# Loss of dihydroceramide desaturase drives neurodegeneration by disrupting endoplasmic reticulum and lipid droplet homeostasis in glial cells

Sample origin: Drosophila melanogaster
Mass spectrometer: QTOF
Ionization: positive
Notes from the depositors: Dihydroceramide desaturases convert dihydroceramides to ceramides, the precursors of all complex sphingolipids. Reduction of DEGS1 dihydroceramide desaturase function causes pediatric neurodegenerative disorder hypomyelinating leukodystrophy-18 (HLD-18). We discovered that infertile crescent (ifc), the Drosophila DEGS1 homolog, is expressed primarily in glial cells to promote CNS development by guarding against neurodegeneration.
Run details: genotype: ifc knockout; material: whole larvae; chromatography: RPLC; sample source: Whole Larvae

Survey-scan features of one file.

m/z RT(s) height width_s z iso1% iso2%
368.426 35 8.4e4 1 1 26 4
130.109 35 2.1e4 40 1 7 -
930.774 35 9.8e3 1 1 82 -
904.758 35 9.5e3 1 1 66 -
932.786 35 9.1e3 1 1 60 -
201.102 36 2.5e4 6 1 15 -
200.094 37 1.6e4 8 - - -
116.144 39 1.1e5 42 - - -
102.177 39 1.5e5 25 - - -
103.131 40 1.8e5 40 - - -
141.113 41 2.0e4 32 - - -
102.128 44 2.8e6 40 - - -
117.147 44 9.4e3 39 - - -
88.112 46 4.8e5 40 - - -
85.101 48 9.5e3 31 - - -
130.159 50 1.3e4 34 - - -
89.115 50 2.9e4 33 - - -
369.257 52 9.5e3 23 - - -
103.955 54 1.4e4 30 - - -
352.935 61 1.4e4 39 - - -
198.953 62 1.1e4 39 - - -
158.961 62 8.9e3 41 - - -
1162.183 65 1.4e4 8 - - -
1162.560 65 1.2e4 9 - - -
1328.208 65 1.1e4 8 - - -
1162.434 66 1.6e4 7 - - -
1162.309 66 1.4e4 8 - - -
1328.067 66 9.9e3 7 - - -
1552.001 66 1.3e4 6 - - -
1552.334 66 1.2e4 5 - - -
1328.504 66 1.0e4 8 - - -
1328.353 67 1.1e4 9 - - -
1162.059 67 1.0e4 7 - - -
1551.666 67 9.9e3 6 2 124 -
1162.685 67 9.4e3 8 - - -
1290.165 69 9.6e3 5 - - -
1289.966 69 9.1e3 5 - - -
1281.359 69 1.1e4 6 - - -
1284.779 69 9.2e3 6 1 70 -
1284.576 69 9.1e3 6 1 87 -
